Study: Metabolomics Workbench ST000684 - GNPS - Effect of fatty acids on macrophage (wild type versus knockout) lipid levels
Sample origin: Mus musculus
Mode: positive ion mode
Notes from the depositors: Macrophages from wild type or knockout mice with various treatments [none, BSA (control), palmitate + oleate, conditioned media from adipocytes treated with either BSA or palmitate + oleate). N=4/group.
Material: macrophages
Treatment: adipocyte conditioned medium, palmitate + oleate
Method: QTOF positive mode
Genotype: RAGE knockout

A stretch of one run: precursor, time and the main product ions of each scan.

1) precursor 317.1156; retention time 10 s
# m/z;Intensität
59.064;33
88.112;47
98.976;76
128.953;35
196.914;74
214.950;78
234.121;40
256.963;720
257.986;35
274.973;35
275.170;34
282.244;54
300.189;42
317.116;999

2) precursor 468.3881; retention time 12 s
# m/z;Intensität
89.059;57
133.084;95
177.109;47
195.118;12
239.142;11
283.171;493
433.332;10
451.358;163
468.383;999

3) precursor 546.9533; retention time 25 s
# m/z;Intensität
136.939;279
186.995;163
202.969;163
268.996;370
269.076;155
269.107;280
269.133;301
284.974;410
300.946;413
301.142;176
382.943;268
448.979;217
464.955;421
546.952;999

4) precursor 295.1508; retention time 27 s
# m/z;Intensität
81.071;33
84.082;26
123.116;255
156.101;70
157.050;38
158.053;56
194.151;29
204.093;31
221.114;30
222.149;696
277.216;36
278.127;44
278.210;27
295.147;999

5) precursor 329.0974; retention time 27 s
# m/z;Intensität
59.063;999
88.114;444
98.986;939
102.128;436
121.002;620
157.085;534
174.990;772
229.102;456
238.110;503
247.105;532
252.997;513
285.007;578
294.203;645
311.187;487

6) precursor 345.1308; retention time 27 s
# m/z;Intensität
59.062;112
181.019;53
262.982;196
263.062;76
263.119;74
263.147;65
285.159;129
309.242;106
310.205;65
327.165;70
328.086;309
328.146;64
328.204;213
345.133;999

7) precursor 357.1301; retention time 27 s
# m/z;Intensität
59.062;137
81.073;75
119.086;138
123.116;484
145.103;83
173.095;172
201.092;328
218.116;150
275.101;87
275.125;90
284.163;999
322.236;77
339.209;97
340.197;124

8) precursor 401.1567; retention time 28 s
# m/z;Intensität
59.063;939
88.112;999
119.050;282
312.300;254
319.104;506
319.122;558
319.160;411
330.248;261
338.973;424
341.105;319
341.153;266
366.211;440
366.265;275
383.151;901

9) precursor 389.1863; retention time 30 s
# m/z;Intensität
59.063;39
88.114;33
105.070;265
106.074;176
107.076;55
121.063;51
122.068;48
123.079;41
129.060;43
263.024;36
269.127;57
354.235;53
372.223;141
389.188;999

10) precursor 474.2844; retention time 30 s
# m/z;Intensität
59.063;12
88.077;45
88.113;426
99.091;12
387.183;16
414.206;102
474.282;999

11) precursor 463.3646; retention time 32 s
# m/z;Intensität
88.113;612
376.260;130
463.363;999

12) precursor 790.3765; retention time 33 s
# m/z;Intensität
105.070;58
121.065;30
267.126;74
281.102;33
369.168;24
387.181;999
404.207;636
414.216;914
415.219;913
605.552;107
790.375;206

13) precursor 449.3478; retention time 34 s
# m/z;Intensität
74.098;136
293.193;9
302.193;5
376.260;125
432.241;5
449.348;999

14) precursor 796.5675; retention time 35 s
# m/z;Intensität
376.260;274
398.244;21
409.162;634
410.165;865
411.177;20
421.317;999
796.562;151

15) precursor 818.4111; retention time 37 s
# m/z;Intensität
119.086;88
135.081;28
267.125;24
281.138;51
387.180;282
404.207;190
415.210;999
432.236;638
818.414;425

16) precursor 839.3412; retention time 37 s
# m/z;Intensität
88.113;31
425.136;64
453.167;244
463.365;849
464.369;999
839.342;49

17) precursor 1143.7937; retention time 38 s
# m/z;Intensität
376.259;545
393.286;999
751.511;356
768.537;851
769.539;21
1143.789;309

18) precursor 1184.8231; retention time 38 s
# m/z;Intensität
434.312;999
809.565;481
1184.814;341

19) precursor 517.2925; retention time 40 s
# m/z;Intensität
59.063;12
102.128;65
103.088;193
103.131;22
119.088;24
141.136;21
142.136;35
219.147;16
230.251;27
413.140;13
415.213;26
458.253;17
499.331;17
517.291;999

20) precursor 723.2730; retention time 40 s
# m/z;Intensität
309.173;25
309.228;28
309.294;22
337.107;408
348.258;24
348.332;29
376.257;30
393.296;38
398.246;56
409.162;999
437.193;230
453.168;51
663.144;34
723.282;139

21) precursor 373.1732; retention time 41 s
# m/z;Intensität
59.063;999
237.162;47
271.944;72
338.216;27
356.097;30
356.190;43
356.234;24
356.253;40
373.175;898

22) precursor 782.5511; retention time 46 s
# m/z;Intensität
184.074;39
230.245;105
367.233;23
376.258;476
390.275;644
393.279;176
393.293;117
398.252;47
407.301;360
747.512;25
765.492;34
765.512;105
765.543;85
782.557;999

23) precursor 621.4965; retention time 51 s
# m/z;Intensität
230.246;941
231.249;39
343.225;54
392.246;20
621.492;999

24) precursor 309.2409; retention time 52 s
# m/z;Intensität
59.063;549
84.086;358
155.105;243
180.062;393
181.077;263
202.068;347
221.149;653
233.115;298
249.047;308
253.141;310
273.272;242
291.189;999
291.222;666
292.256;542

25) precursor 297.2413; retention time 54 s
# m/z;Intensität
121.029;50
122.032;25
149.022;999
150.026;938
153.128;27
183.138;94
205.086;105
206.089;270
256.257;28
265.178;37
279.170;30
279.232;168
280.162;431
297.237;212

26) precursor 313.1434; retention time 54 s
# m/z;Intensität
91.055;657
149.023;999
205.084;314
239.070;49
249.185;22
263.208;25
281.212;35
295.222;29
313.143;383

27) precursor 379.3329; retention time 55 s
# m/z;Intensität
123.117;59
170.117;16
214.952;39
232.082;26
236.161;32
240.188;36
250.088;52
256.992;40
258.962;50
296.199;21
306.239;165
319.161;16
362.199;17
379.330;999

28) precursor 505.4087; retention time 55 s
# m/z;Intensität
59.065;13
88.113;102
130.158;8
408.339;23
408.359;21
418.311;14
422.206;9
425.365;23
425.378;11
445.168;15
445.210;15
470.342;19
503.785;9
505.410;999

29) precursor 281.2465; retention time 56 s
# m/z;Intensität
69.073;30
81.071;38
109.099;27
121.027;37
149.022;629
150.026;870
151.027;999
203.183;25
205.089;40
206.087;104
207.092;191
245.221;44
263.235;53
281.243;212

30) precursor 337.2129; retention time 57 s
# m/z;Intensität
59.063;999
167.085;32
216.943;46
277.172;24
279.098;51
302.216;37
319.188;38
320.222;26

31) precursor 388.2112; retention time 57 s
# m/z;Intensität
129.054;179
163.077;65
241.179;62
259.190;171
321.251;94
339.218;69
343.155;103
353.272;329
371.097;102
371.222;90
371.235;122
371.268;133
371.308;540
388.210;999

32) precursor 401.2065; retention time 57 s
# m/z;Intensität
59.062;619
88.112;321
89.116;82
239.134;27
240.147;22
281.138;19
333.277;21
334.242;42
338.975;21
341.092;61
341.169;21
341.194;42
384.280;22
401.209;999

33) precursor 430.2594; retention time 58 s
# m/z;Intensität
88.112;938
115.075;286
274.269;51
303.248;41
311.294;75
313.136;78
349.243;63
363.257;52
381.262;43
395.289;41
395.308;37
413.229;285
413.292;55
430.259;999

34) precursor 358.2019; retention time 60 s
# m/z;Intensität
228.095;57
229.045;59
247.055;41
253.150;71
256.965;359
263.234;90
277.175;43
309.207;138
309.241;78
313.146;152
323.254;160
341.093;999
341.231;72
341.266;166

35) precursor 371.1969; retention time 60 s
# m/z;Intensität
59.063;999
129.058;49
187.068;34
211.205;72
242.241;108
268.264;819
274.284;41
275.278;335
312.234;44
321.253;56
336.258;34
353.273;276
355.071;35
371.199;976

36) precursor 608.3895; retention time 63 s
# m/z;Intensität
91.054;20
149.023;70
205.084;73
274.275;32
279.162;36
296.255;999
313.142;282
330.167;41
335.125;360
608.385;202

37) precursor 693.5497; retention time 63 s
# m/z;Intensität
256.267;29
274.276;34
318.301;999
578.524;181
693.548;139

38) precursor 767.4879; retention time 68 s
# m/z;Intensität
184.072;22
274.274;999
275.277;533
494.325;292
750.505;226

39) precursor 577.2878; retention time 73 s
# m/z;Intensität
59.063;35
59.070;13
221.134;13
413.286;17
436.262;33
456.202;20
480.191;15
534.215;25
534.241;34
541.233;14
560.360;17
560.398;42
568.841;12
577.290;999

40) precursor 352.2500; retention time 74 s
# m/z;Intensität
59.063;38
74.098;507
88.113;29
89.061;59
133.086;88
149.023;34
151.106;32
195.124;118
229.218;43
279.094;79
320.229;48
334.229;32
335.280;999
352.251;750

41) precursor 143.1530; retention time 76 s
# m/z;Intensität
59.063;121
60.047;12
82.998;7
84.081;46
101.108;96
102.090;33
125.108;8
143.154;999

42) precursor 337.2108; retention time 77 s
# m/z;Intensität
59.063;999
201.048;26
216.947;25
278.198;22
279.094;62

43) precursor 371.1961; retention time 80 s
# m/z;Intensität
59.063;835
88.108;20
111.043;38
129.054;81
241.173;44
268.979;70
275.272;47
293.216;49
297.122;25
336.290;26
353.288;40
353.324;54
354.339;134
371.197;999

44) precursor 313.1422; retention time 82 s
# m/z;Intensität
65.040;31
91.055;959
149.023;999
205.084;339
239.069;75
268.263;69
281.213;24
281.253;27
295.220;38
296.187;28
313.144;553

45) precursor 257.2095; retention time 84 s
# m/z;Intensität
59.061;90
89.034;81
98.976;143
131.082;380
154.968;100
155.103;101
164.081;121
173.128;999
214.951;118
215.133;415
225.186;81
227.195;101
240.135;181
257.210;185

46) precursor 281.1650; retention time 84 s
# m/z;Intensität
121.030;40
122.031;30
123.034;30
127.088;21
149.023;574
150.026;779
151.028;999
205.084;40
206.087;79
207.091;196
239.160;35
281.166;333

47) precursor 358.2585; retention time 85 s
# m/z;Intensität
115.039;71
165.057;66
193.121;120
221.118;188
253.142;220
256.964;165
277.181;62
281.212;385
291.233;124
309.205;999
309.243;110
341.094;561
341.265;125
358.262;311

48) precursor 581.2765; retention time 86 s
# m/z;Intensität
59.062;54
184.072;11
301.141;87
302.143;145
303.148;93
303.227;12
461.186;10
494.219;18
501.370;48
521.110;8
521.221;13
538.293;8
563.388;17
581.278;999

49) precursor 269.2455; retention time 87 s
# m/z;Intensität
81.068;75
121.100;113
126.025;77
137.131;91
166.948;130
168.060;63
168.102;228
177.171;117
213.134;64
227.137;73
251.201;139
252.136;139
252.171;93
269.244;999

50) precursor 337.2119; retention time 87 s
# m/z;Intensität
59.063;999
254.152;34
279.089;30
337.214;652

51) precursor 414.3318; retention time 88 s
# m/z;Intensität
89.061;20
121.065;52
161.132;37
165.091;47
209.116;27
215.178;27
253.195;172
271.153;377
271.205;45
283.240;98
291.233;21
379.301;118
397.307;999
414.328;704

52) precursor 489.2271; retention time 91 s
# m/z;Intensität
59.063;191
105.069;197
247.093;99
249.113;59
295.194;57
301.154;44
341.134;62
369.159;72
392.350;121
407.227;51
409.371;144
429.245;52
454.317;80
489.227;999

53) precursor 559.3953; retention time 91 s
# m/z;Intensität
59.063;100
71.064;15
113.058;11
281.175;12
281.282;15
281.294;41
292.163;72
299.151;18
301.132;12
379.160;41
412.312;29
418.293;29
524.378;8
559.389;999

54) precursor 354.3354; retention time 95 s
# m/z;Intensität
59.061;75
88.114;87
280.254;100
293.174;117
294.182;999
295.181;80
295.263;151
313.150;105
319.283;71
319.304;83
336.247;73
337.236;73
337.306;122
354.337;705

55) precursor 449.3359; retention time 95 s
# m/z;Intensität
59.063;122
88.107;31
170.103;14
171.118;14
293.177;25
308.298;39
352.275;42
389.178;22
396.278;15
396.310;29
396.324;22
414.300;15
414.320;15
449.333;999

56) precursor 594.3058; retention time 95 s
# m/z;Intensität
104.107;53
162.948;20
184.071;106
389.306;28
397.305;32
411.290;45
419.192;24
431.190;37
478.256;87
534.184;22
534.275;52
534.293;18
535.284;106
594.311;999

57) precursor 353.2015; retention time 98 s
# m/z;Intensität
293.179;999
294.182;25
312.151;32

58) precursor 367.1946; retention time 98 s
# m/z;Intensität
88.112;315
89.116;94
97.965;11
149.024;20
179.037;15
231.069;10
255.160;9
279.162;11
308.159;24
311.124;10
322.308;24
335.257;24
350.267;15
367.192;999

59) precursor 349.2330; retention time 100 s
# m/z;Intensität
71.062;49
149.024;36
265.094;25
275.199;26
289.110;27
296.917;87
306.130;47
306.148;79
308.155;950
314.919;21
331.259;28
331.949;64
332.297;57
349.234;999

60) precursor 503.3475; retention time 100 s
# m/z;Intensität
59.063;91
105.072;17
119.083;40
133.058;16
164.005;16
340.279;23
362.271;17
383.179;31
406.358;16
406.375;12
444.269;26
460.239;41
486.347;27
503.347;999
